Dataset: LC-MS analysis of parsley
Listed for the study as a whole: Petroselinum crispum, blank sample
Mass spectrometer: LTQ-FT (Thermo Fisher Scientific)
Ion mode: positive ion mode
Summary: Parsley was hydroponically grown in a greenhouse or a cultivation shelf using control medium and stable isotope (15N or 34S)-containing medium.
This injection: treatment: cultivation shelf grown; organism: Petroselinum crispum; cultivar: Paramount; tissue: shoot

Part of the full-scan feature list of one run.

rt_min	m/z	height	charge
12.88	1027.3557	3.4e5	1
12.88	505.1761	2.9e5	1
12.91	325.1126	1.7e6	1
12.91	343.1233	3.6e5	1
12.91	847.2929	1.8e5	1
12.91	1369.4715	1.8e5	1
12.94	381.0790	1.6e6	1
12.94	487.1655	3.3e5	1
12.94	667.2289	2.5e5	1
12.94	286.0921	2.0e5	-
12.97	649.2183	5.9e5	1
12.97	360.1498	3.7e5	-
13.03	458.1867	4.5e5	1
13.13	705.1849	1.9e5	1
13.20	1407.4285	1.8e5	1
13.24	723.1950	1.0e6	1
13.24	1065.3125	4.5e5	1
13.24	702.2659	3.2e5	1
13.27	1044.3829	1.6e5	1
13.65	487.0693	1.5e5	1
13.69	263.0163	4.5e5	1
13.82	249.0369	2.1e5	-
13.85	543.1319	3.5e5	1
13.88	659.1428	2.6e5	1
13.88	337.0894	1.6e5	-
13.88	645.1635	1.5e5	1
13.90	664.1160	4.2e5	1
13.90	607.2079	3.6e5	1
13.90	621.1869	3.4e5	1
13.90	348.0701	2.8e5	-
13.90	614.2965	2.0e5	-
13.90	552.8684	1.8e5	-
13.90	691.0812	1.7e5	-
13.93	928.2705	2.7e5	1
13.93	606.2173	2.3e5	1
13.93	952.2711	1.9e5	-
13.93	964.8256	1.7e5	-
13.93	517.7180	1.5e5	-
13.93	562.9523	1.5e5	-
13.93	962.2453	1.5e5	-
13.93	519.2120	1.5e5	1
13.96	308.0907	4.5e6	1
13.96	604.2015	3.3e5	1
13.96	646.1756	2.4e5	1
13.96	332.1338	2.0e5	1
13.96	576.2065	1.8e5	-
13.96	614.3083	1.6e5	-
13.96	691.0938	1.5e5	-
13.99	692.2171	4.3e5	1
13.99	678.2383	3.4e5	1
14.02	650.2067	1.7e5	1
14.11	409.1103	1.6e5	1
14.20	613.1372	2.0e5	1
14.27	585.1059	3.0e5	1
14.27	242.9900	2.0e5	1
14.27	447.0168	1.5e5	1
14.60	381.0790	3.8e5	-
14.66	548.2033	1.6e5	2
14.85	230.9901	3.3e5	1
14.85	230.9893	1.6e5	1
14.95	423.0169	3.2e5	1
14.95	647.0750	2.6e5	1
14.95	417.1964	2.4e5	-
14.99	532.1358	2.8e5	1
15.02	230.9901	3.1e5	-
15.19	455.0481	1.6e5	1
15.25	230.9902	2.4e5	-
15.28	663.1427	1.8e5	1
15.32	540.1696	2.1e5	2
15.65	444.1561	1.8e5	2
15.68	548.2032	2.9e5	2
18.15	358.1705	1.5e5	-
18.35	379.0997	1.9e5	1
20.28	308.0906	3.7e6	1
20.28	615.1747	3.6e5	-
20.28	664.1161	3.0e5	1
20.28	648.2276	2.6e5	1
20.28	928.2704	2.4e5	-
20.28	646.1758	2.3e5	1
20.43	332.1337	2.0e5	1
21.32	379.0998	1.7e5	1
21.35	358.1705	2.7e5	1
21.48	371.1546	3.5e5	1
21.52	417.1962	1.3e6	1
21.52	548.2031	6.5e5	2
21.52	444.1561	2.3e5	1
21.56	547.6995	1.9e5	-
22.98	698.3067	2.2e5	1
23.46	472.2384	1.6e5	1
23.77	502.2489	1.7e5	1
23.81	388.1810	1.9e5	1
23.81	741.3012	1.7e5	1
23.98	552.2281	1.8e5	1
24.98	358.1705	1.1e6	1
25.02	698.3062	2.7e6	1
25.02	719.2373	4.1e5	1
25.02	473.1865	3.9e5	1
25.02	605.2291	3.0e5	1
25.02	379.1001	2.2e5	1
25.19	538.1269	2.0e5	1
26.16	538.1267	5.6e5	1
26.33	583.2424	1.4e5	2
26.80	583.2421	5.7e5	2
26.80	445.2277	2.8e5	1
26.80	472.1876	2.0e5	2
26.84	582.7388	2.8e5	-
26.84	498.1392	2.3e5	1
27.38	474.1814	2.1e5	1
27.82	726.3381	1.1e6	1
28.19	747.2689	2.1e5	1
28.22	726.3376	2.2e6	1
28.22	372.1861	1.3e6	1
28.22	520.2385	1.0e6	1
28.22	487.2022	3.0e5	1
28.22	619.2446	2.6e5	1
28.22	393.1157	1.8e5	1
28.22	295.1023	1.7e5	1
28.76	589.1965	1.8e6	1
28.76	606.2237	7.8e5	1
28.76	312.1288	5.2e5	1
28.76	543.1555	2.5e5	1
28.76	277.0918	1.9e5	1
28.76	627.1532	1.7e5	1
28.86	460.1808	1.5e6	1
28.96	520.2385	1.7e5	1
29.22	589.1968	7.4e5	1
29.22	312.1287	3.8e5	1
29.22	606.2237	3.5e5	1
29.66	382.2069	1.9e5	1
29.70	729.3533	3.6e5	1
30.71	825.3224	5.4e5	1
30.71	430.1916	3.9e5	1
30.71	339.0920	2.9e5	1
30.71	842.3497	1.9e5	-
30.92	610.3279	2.3e5	1
30.95	314.1807	5.8e5	1
30.95	726.3392	1.9e5	1
30.95	342.2121	1.6e5	1
31.02	825.3226	5.2e5	-
31.02	413.1653	1.8e5	1
31.11	446.2230	2.8e5	1
32.14	364.1964	3.2e5	1
32.14	715.3145	2.3e5	1
32.14	693.3324	2.0e5	1
32.83	655.1846	1.5e5	1
32.86	617.2283	8.9e5	1
32.86	634.2548	6.0e5	1
32.86	326.1444	4.2e5	1
32.86	557.1712	1.8e5	1
32.86	291.1074	1.7e5	1
33.27	450.1968	2.4e5	1
33.71	655.2703	5.4e5	1
33.81	451.1809	1.6e5	1
33.81	468.2074	1.5e5	1
33.84	651.2396	2.1e5	1
33.91	893.2927	1.7e5	1
33.94	613.1760	7.2e5	1
33.98	595.1656	3.0e5	1
34.18	464.1761	4.3e5	1
34.18	339.0921	1.9e5	1
34.21	832.3447	2.3e5	1
34.35	754.3697	1.0e6	1
34.35	386.2019	7.0e5	1
34.35	501.2177	2.4e5	1
34.35	633.2602	1.5e5	1
34.93	649.2913	2.3e5	1
34.93	325.1492	1.5e5	1
35.38	597.1811	1.8e5	1
35.62	398.2020	1.9e5	1
35.65	400.1813	1.4e5	1
35.85	543.2546	3.9e5	1
35.95	487.2075	2.3e5	1
36.08	611.1605	9.8e5	1
36.19	344.1340	2.8e5	1
36.25	485.2221	3.0e6	1
36.25	502.2495	1.5e5	-
36.32	817.2192	1.5e5	1
36.48	487.1921	4.8e5	1
36.54	641.1701	1.9e6	1
36.81	595.1645	2.9e6	1
36.91	787.2067	7.4e5	1
36.91	355.1023	1.6e5	1
37.05	480.2439	1.5e5	1
37.29	420.1861	9.1e5	1
37.32	822.3384	9.2e5	1
37.42	758.2690	4.3e5	1
37.46	801.2245	2.0e5	1
37.55	356.1161	3.9e5	1
37.62	697.1595	3.1e6	1
37.68	519.2436	4.6e5	1
37.72	441.2330	2.8e5	1
37.72	727.2080	1.5e5	1
37.75	831.2340	6.6e5	1
38.09	727.1693	7.2e6	1
38.15	521.2019	4.0e5	1
38.19	771.2128	1.2e6	1
38.33	441.2326	1.5e6	1
38.33	458.2597	1.8e5	1
38.33	309.1908	1.6e5	1
38.56	801.2212	4.1e6	1
